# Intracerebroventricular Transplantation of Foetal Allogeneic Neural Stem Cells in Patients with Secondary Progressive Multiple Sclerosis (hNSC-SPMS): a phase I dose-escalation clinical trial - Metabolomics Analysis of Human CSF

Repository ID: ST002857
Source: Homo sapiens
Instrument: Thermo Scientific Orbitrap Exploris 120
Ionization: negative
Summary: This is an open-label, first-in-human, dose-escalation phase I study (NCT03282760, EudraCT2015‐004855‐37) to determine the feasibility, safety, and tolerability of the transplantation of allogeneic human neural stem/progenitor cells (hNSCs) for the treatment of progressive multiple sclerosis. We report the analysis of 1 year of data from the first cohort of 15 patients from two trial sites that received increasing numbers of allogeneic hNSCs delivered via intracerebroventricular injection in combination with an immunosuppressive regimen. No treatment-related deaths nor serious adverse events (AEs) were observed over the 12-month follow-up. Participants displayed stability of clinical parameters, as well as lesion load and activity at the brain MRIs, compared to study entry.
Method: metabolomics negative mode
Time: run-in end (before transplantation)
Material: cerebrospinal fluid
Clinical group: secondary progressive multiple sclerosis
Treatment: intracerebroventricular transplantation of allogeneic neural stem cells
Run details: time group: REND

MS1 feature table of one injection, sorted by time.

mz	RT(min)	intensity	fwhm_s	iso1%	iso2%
163.0401	3.74	1.4e5	2	-	-
516.3910	3.74	1.4e5	2	-	-
465.3073	3.74	1.1e5	3	-	-
187.0613	3.74	9.7e4	3	-	-
631.2467	3.74	7.9e4	2	-	-
299.0504	3.74	7.9e4	2	-	-
156.0013	3.74	6.8e4	2	-	-
509.3619	3.75	1.4e6	3	29	44
645.1304	3.75	8.8e5	2	48	58
507.1215	3.75	8.2e5	6	32	-
893.1559	3.75	6.6e5	6	88	84
473.3851	3.75	6.4e5	3	26	-
341.1740	3.75	6.1e5	4	-	-
467.2866	3.75	5.8e5	8	27	-
417.3406	3.75	5.1e5	4	36	-
593.3732	3.75	4.1e5	6	42	-
685.1155	3.75	3.9e5	2	58	46
248.0799	3.75	3.9e5	4	-	-
876.5064	3.75	3.8e5	3	44	-
425.1853	3.75	3.1e5	5	-	-
253.2173	3.75	2.8e5	5	-	-
803.1609	3.75	2.7e5	2	77	40
607.2027	3.75	2.5e5	2	36	42
225.0077	3.75	2.2e5	2	-	-
581.1405	3.75	2.1e5	5	61	32
721.0927	3.75	2.0e5	2	-	-
256.8464	3.75	1.9e5	5	-	-
403.3246	3.75	1.7e5	3	-	-
419.1515	3.75	1.7e5	3	-	-
241.2173	3.75	1.6e5	15	-	-
241.0744	3.75	1.5e5	3	-	-
117.0557	3.75	1.4e5	5	-	-
448.0640	3.75	1.4e5	5	-	-
131.0350	3.75	1.3e5	4	-	-
579.3576	3.75	1.3e5	3	-	-
300.0435	3.75	1.1e5	2	-	-
279.2332	3.75	1.0e5	1	-	-
780.1160	3.75	1.0e5	2	-	-
449.0611	3.75	9.7e4	4	-	-
536.3807	3.75	8.5e4	4	-	-
357.0139	3.75	8.0e4	2	-	-
431.0326	3.75	7.7e4	3	-	-
677.4489	3.75	7.5e4	3	-	-
128.0353	3.75	1.1e6	1	-	-
329.2883	3.75	5.0e5	2	13	-
403.3065	3.75	4.1e5	5	25	-
446.0841	3.75	2.9e5	4	-	-
902.5221	3.75	2.8e5	2	49	-
701.5942	3.75	2.8e5	6	58	-
94.9806	3.75	2.6e5	2	-	-
519.1036	3.75	2.0e5	2	41	-
159.0663	3.75	1.9e5	3	-	-
447.0814	3.75	1.6e5	8	-	-
821.5668	3.75	1.5e5	2	-	-
683.1725	3.75	1.5e5	6	-	-
617.2313	3.75	1.4e5	3	-	-
207.1058	3.75	1.2e5	3	-	-
587.3393	3.75	1.2e5	2	-	-
871.6250	3.75	1.1e5	2	-	-
433.3354	3.75	1.1e5	2	-	-
185.0432	3.75	1.1e5	1	-	-
372.2941	3.75	1.0e5	4	-	-
407.2654	3.75	9.6e4	2	-	-
173.0455	3.75	9.3e4	3	-	-
847.5824	3.75	9.0e4	1	-	-
723.0905	3.75	9.0e4	2	-	-
161.1004	3.75	8.9e4	2	-	-
955.1206	3.75	8.8e4	2	-	-
163.0614	3.75	8.0e4	3	-	-
133.0506	3.75	7.7e4	1	-	-
131.0714	3.75	7.0e4	4	-	-
175.0612	3.75	6.9e4	3	-	-
155.0018	3.76	1.5e6	2	-	-
103.0401	3.76	1.3e6	2	-	-
129.0557	3.76	3.0e5	5	-	-
103.0037	3.76	2.6e5	2	-	-
281.2486	3.76	2.4e5	10	-	-
854.5913	3.76	1.7e5	3	-	-
140.9861	3.76	1.7e5	3	-	-
116.0353	3.76	1.6e5	1	-	-
93.0207	3.76	1.4e5	9	-	-
953.1222	3.76	1.4e5	2	-	-
171.0663	3.76	1.1e5	3	-	-
215.0925	3.76	1.1e5	3	-	-
222.1211	3.76	9.9e4	3	-	-
618.4847	3.76	9.4e4	3	-	-
231.0874	3.76	8.5e4	3	-	-
433.0664	3.76	7.7e4	2	-	-
297.1196	3.76	7.6e4	3	-	-
311.0993	3.76	7.4e4	5	-	-
461.3488	3.76	7.0e4	3	-	-
804.5762	3.76	8.2e5	3	47	16
778.5599	3.76	6.5e5	3	49	-
669.1749	3.76	5.9e5	2	56	44
830.5918	3.76	5.8e5	3	51	-
794.5474	3.76	3.8e5	2	44	33
768.5316	3.76	2.8e5	2	39	-
172.9579	3.76	2.7e5	2	-	-
850.4906	3.76	2.5e5	2	52	-
117.0193	3.76	2.4e5	3	-	-
179.0350	3.76	2.1e5	2	-	-
134.0472	3.76	2.1e5	8	-	-
509.1179	3.76	2.0e5	5	-	-
729.1420	3.76	2.0e5	2	43	-
121.0295	3.76	2.0e5	2	-	-
869.6751	3.76	1.6e5	4	70	-
75.0088	3.76	1.4e5	4	-	-
874.5790	3.76	1.3e5	1	-	-
705.0971	3.76	1.2e5	2	-	-
269.2487	3.76	1.1e5	4	-	-
371.1203	3.76	1.1e5	3	-	-
171.0275	3.76	1.1e5	2	-	-
804.6127	3.76	1.0e5	2	-	-
743.1937	3.76	9.1e4	5	-	-
389.0767	3.76	9.0e4	4	-	-
801.5767	3.76	8.9e4	3	-	-
900.5944	3.76	8.6e4	2	-	-
185.0819	3.76	8.1e4	3	-	-
201.0769	3.76	8.0e4	3	-	-
547.4222	3.76	7.8e4	1	-	-
744.1939	3.76	7.6e4	3	-	-
519.3907	3.77	1.4e6	3	37	-
351.2028	3.77	8.5e5	4	17	7
593.1224	3.77	6.7e5	9	48	-
445.0847	3.77	6.6e5	5	-	-
868.6074	3.77	5.3e5	2	56	28
669.1205	3.77	4.3e5	3	-	-
820.5634	3.77	2.6e5	2	-	-
449.2946	3.77	2.4e5	3	32	-
223.7983	3.77	1.9e5	2	-	-
371.0659	3.77	1.9e5	4	-	-
671.1186	3.77	1.7e5	2	-	-
687.5783	3.77	1.2e5	3	-	-
535.1349	3.77	1.1e5	4	-	-
132.9002	3.77	1.1e5	2	-	-
522.0830	3.77	8.0e4	2	-	-
684.1733	3.77	7.7e4	4	-	-
655.1592	3.77	7.5e5	3	51	38
167.8367	3.77	2.4e5	1	-	-
715.1263	3.77	1.9e5	2	-	-
871.6908	3.77	1.6e5	2	69	-
136.8630	3.77	1.2e5	2	-	-
596.1204	3.77	9.3e4	4	-	-
524.1344	3.77	8.9e4	10	-	-
653.1435	3.77	8.3e4	5	-	-
717.1244	3.77	8.2e4	1	-	-
465.1096	3.77	7.1e4	7	-	-
521.1373	3.77	1.4e6	19	33	-
187.0976	3.77	2.5e5	2	-	-
169.8338	3.77	2.1e5	1	-	-
221.8005	3.77	1.7e5	2	-	-
214.8328	3.77	1.1e5	1	-	-
225.7959	3.77	1.1e5	2	-	-
212.8347	3.77	1.0e5	5	-	-
173.0819	3.78	2.3e5	2	-	-
145.0507	3.78	2.0e5	4	-	-
361.2595	3.78	7.7e4	7	-	-
160.9355	3.78	2.9e5	3	-	-
201.0255	3.79	1.2e6	1	5	13
234.9758	3.79	5.9e5	2	-	-
217.0031	3.79	5.5e5	1	-	-
235.9736	3.79	3.4e5	2	-	-
187.0099	3.79	2.5e5	1	-	-
100.9336	3.79	2.3e5	2	-	-
115.0401	3.79	2.2e5	8	-	-
236.9712	3.79	2.2e5	2	-	-
202.0263	3.79	1.5e5	1	-	-
146.9660	3.79	1.4e5	1	-	-
419.3198	3.79	1.3e5	1	-	-
202.9874	3.79	1.2e5	1	-	-
305.0232	3.79	1.0e5	1	-	-
144.9235	3.79	8.8e4	2	-	-
209.0043	3.79	8.8e4	1	-	-
119.9470	3.79	8.6e4	1	-	-
142.9752	3.79	7.8e4	2	-	-
504.1219	3.79	7.6e4	6	-	-
156.9909	3.79	3.3e5	2	-	-
149.0608	3.79	2.3e5	5	-	-
157.0870	3.79	2.3e5	3	-	-
143.0714	3.79	1.5e5	4	-	-
208.9346	3.79	9.9e4	2	-	-
315.1813	3.79	7.8e4	1	-	-
196.9015	3.80	6.1e5	2	-	-
171.1027	3.80	4.2e5	2	-	-
523.1334	3.80	2.4e5	17	-	-
269.2123	3.80	1.8e5	7	-	-
162.9312	3.80	1.6e5	1	-	-
297.2436	3.80	9.7e4	9	-	-
197.9015	3.80	8.4e4	1	-	-
187.1340	3.80	7.3e4	1	-	-
118.9242	3.80	9.9e5	1	-	-
122.9695	3.80	3.3e5	1	-	-
201.8928	3.80	2.5e5	1	-	-
360.8388	3.80	2.0e5	1	-	-
418.8100	3.80	1.7e5	1	-	-
242.1761	3.80	1.7e5	1	-	-
161.9136	3.80	1.6e5	1	-	-
122.0724	3.80	1.6e5	2	-	-
185.1183	3.80	1.5e5	2	-	-
516.9561	3.80	1.0e5	1	-	-
199.1340	3.80	9.7e4	2	-	-
174.9537	3.80	8.1e4	2	-	-
100.9676	3.80	7.7e4	1	-	-
96.9601	3.81	1.2e6	2	-	-
98.9720	3.81	1.1e6	2	-	-
103.0037	3.81	6.0e5	2	-	-
278.8703	3.81	5.5e5	1	-	-
256.2363	3.81	3.7e5	15	-	-
180.9406	3.81	3.3e5	1	-	-
176.9493	3.81	2.8e5	2	-	-
96.9763	3.81	2.1e5	2	-	-
416.8145	3.81	1.9e5	1	-	-
436.8206	3.81	1.4e5	1	-	-
358.8433	3.81	1.4e5	1	-	-
213.1496	3.81	1.3e5	2	-	-
158.9931	3.81	1.2e5	2	-	-
311.1687	3.81	1.2e5	2	-	-
280.8657	3.81	8.2e4	1	-	-
240.9082	3.81	8.0e4	2	-	-
238.8916	3.81	7.8e4	2	-	-
518.9531	3.81	7.8e4	1	-	-
173.0091	3.81	7.6e4	3	-	-
244.9395	3.81	7.4e4	2	-	-
234.8198	3.81	7.4e4	1	-	-
320.8805	3.81	7.3e4	1	-	-
227.1653	3.81	7.1e4	2	-	-
438.8166	3.81	7.0e4	1	-	-
372.8623	3.81	6.6e4	2	-	-
198.8972	3.81	1.1e6	2	-	-
135.8948	3.81	5.8e5	4	6	-
277.8744	3.81	5.2e5	2	8	25
178.9449	3.81	4.5e5	2	-	-
354.8519	3.81	2.8e5	2	18	83
132.9002	3.81	2.4e5	4	-	-
156.9974	3.81	1.8e5	1	-	-
290.9033	3.81	1.2e5	2	-	-
196.8854	3.81	1.1e5	2	-	-
143.1078	3.81	9.8e4	6	-	-
575.1036	3.81	9.2e4	2	-	-
318.8848	3.81	8.2e4	1	-	-
292.8996	3.81	8.0e4	2	-	-
258.9178	3.81	7.9e4	2	-	-
238.9121	3.82	2.4e5	2	-	-
338.7953	3.82	2.3e5	3	-	-
236.9160	3.82	2.2e5	2	-	-
316.8900	3.82	1.2e5	3	-	-
158.8930	3.82	1.1e5	1	-	-
325.1844	3.82	8.0e4	2	-	-
573.1035	3.82	7.0e4	2	-	-
256.9223	3.82	6.9e4	2	-	-
257.1759	3.82	4.9e5	1	-	-
157.1234	3.82	4.2e5	2	9	-
340.7960	3.82	3.2e5	4	18	41
162.8935	3.82	3.2e5	5	-	-
238.8701	3.82	2.6e5	5	-	-
337.7965	3.82	2.5e5	3	-	-
159.8939	3.82	2.4e5	4	-	-
88.9880	3.82	2.4e5	4	-	-
334.7975	3.82	2.1e5	3	-	-
339.7963	3.82	1.6e5	4	-	-
352.8562	3.82	1.5e5	3	29	-
242.8727	3.82	1.4e5	5	-	-
336.7958	3.82	1.3e5	4	-	-
346.0557	3.82	8.4e4	5	-	-
204.9039	3.82	8.0e4	2	-	-
240.8708	3.82	3.8e5	4	-	-
237.8712	3.82	2.1e5	6	-	-
137.8919	3.82	2.1e5	5	-	-
234.8721	3.82	2.1e5	6	-	-
156.8949	3.82	1.9e5	4	-	-
274.8793	3.82	1.8e5	5	-	-
161.8941	3.82	1.5e5	5	-	-
164.8955	3.82	1.4e5	5	-	-
239.8714	3.82	1.3e5	5	-	-
78.9189	3.83	4.2e5	7	-	-
171.1391	3.83	3.9e5	2	-	-
160.8927	3.83	2.2e5	3	-	-
147.9466	3.83	1.7e5	8	-	-
158.8931	3.83	1.4e5	2	-	-
236.8705	3.83	1.4e5	3	-	-
271.2279	3.83	1.0e5	3	-	-
114.9358	3.84	5.6e5	3	-	-
185.1547	3.84	1.4e5	2	-	-
179.0561	3.84	8.8e4	18	-	-
130.9312	3.85	3.4e5	3	-	-
339.0028	3.85	1.3e5	9	-	-
93.0206	3.85	1.2e5	3	-	-
114.9363	3.86	5.0e5	7	-	-
132.9294	3.86	1.6e5	5	-	-
133.0143	3.86	8.1e4	18	-	-
130.9312	3.86	3.1e5	4	-	-
116.9343	3.86	2.5e5	7	-	-
199.1703	3.86	1.8e5	2	-	-
246.9812	3.86	1.3e5	8	-	-
365.2672	3.86	1.0e5	2	-	-
329.2698	3.87	2.6e5	3	19	-
220.9136	3.87	1.4e5	42	-	-
273.8831	3.87	1.2e5	8	-	-
383.1895	3.87	8.6e5	3	17	4
379.2521	3.87	1.6e5	3	23	-
176.8953	3.87	9.2e4	9	-	-
135.8948	3.88	3.6e5	8	-	-
118.9269	3.88	2.7e5	6	-	-
192.9114	3.88	2.8e5	4	-	-
225.1860	3.88	1.3e5	2	-	-
213.1860	3.88	1.0e5	4	-	-
195.9058	3.89	8.1e5	11	10	-
272.8832	3.89	5.3e5	10	-	-
93.0206	3.90	1.0e5	1	-	-
118.9269	3.91	2.6e5	1	-	-
192.9114	3.91	2.7e5	2	-	-
227.2017	3.91	2.4e5	15	-	-
196.9044	3.92	7.3e4	10	-	-
236.8874	3.92	7.2e4	17	-	-
118.9269	3.93	2.5e5	4	-	-
264.9520	3.94	1.0e5	19	-	-
192.9114	3.95	2.5e5	6	-	-
88.9881	3.95	9.9e4	8	-	-
78.9591	3.95	9.6e4	19	-	-
106.0411	3.95	7.7e4	1	-	-
161.1004	3.96	1.3e5	14	-	-
96.9697	3.96	3.4e5	23	-	-
96.9601	3.97	3.6e5	12	-	-
214.8593	3.99	1.4e5	11	-	-
294.8311	3.99	5.9e5	8	-	-
218.8519	3.99	7.1e4	9	-	-
191.0198	4.00	4.8e5	15	7	-
216.8538	4.01	1.2e6	11	-	-
217.8539	4.01	2.8e5	10	-	-
295.8312	4.01	1.6e5	8	-	-
236.8780	4.01	7.1e4	19	-	-
93.0207	4.02	1.1e5	8	-	-
196.8949	4.02	8.6e4	12	-	-
118.9269	4.02	1.9e5	2	-	-
316.7791	4.02	8.0e4	6	29	-
256.8463	4.04	4.1e5	15	-	-
257.8464	4.04	9.8e4	16	-	-
272.8203	4.04	8.3e4	14	-	-
178.9030	4.05	8.3e4	40	-	-
96.9601	4.08	2.9e5	6	-	-
93.0207	4.09	1.2e5	9	-	-
142.0203	4.16	1.3e5	7	-	-
352.9455	4.16	9.6e4	7	-	-
310.9350	4.16	8.6e4	5	-	-
162.9601	4.16	7.1e4	12	-	-
260.9061	4.16	6.7e4	36	-	-
246.9812	4.16	2.0e5	10	-	-
116.9725	4.16	2.0e5	15	-	-
286.9737	4.16	1.3e5	7	-	-
270.9425	4.16	1.0e5	9	-	-
204.9706	4.17	2.3e5	14	-	-
181.0095	4.17	2.0e5	8	-	-
100.9857	4.17	1.1e5	16	-	-
368.9768	4.17	7.0e4	4	-	-
328.9844	4.17	6.7e4	7	-	-
176.9837	4.17	7.5e4	11	-	-
96.9601	4.18	2.4e5	1	-	-
156.9909	4.18	1.0e5	11	-	-
106.0411	4.23	1.1e5	26	-	-
109.0408	4.25	8.4e4	47	-	-
93.0207	4.26	9.5e4	1	-	-
93.0207	4.30	1.0e5	3	-	-
93.0207	4.36	1.2e5	5	-	-
191.0198	4.36	1.7e5	3	-	-
191.0198	4.44	1.7e5	10	-	-
93.0207	4.45	1.2e5	3	-	-
93.0207	4.48	1.1e5	3	-	-
124.0404	4.49	6.9e4	48	-	-
74.0248	4.51	1.5e5	33	-	-
93.0207	4.55	1.1e5	5	-	-
191.0198	4.58	1.4e5	7	-	-
93.0207	4.60	1.0e5	4	-	-
187.0099	4.66	1.2e5	9	-	-
93.0207	4.71	1.1e5	3	-	-
93.0207	4.74	1.1e5	5	-	-
136.8920	4.75	1.4e5	2	-	-
93.0207	4.81	1.1e5	2	-	-
93.0207	4.91	1.2e5	2	-	-
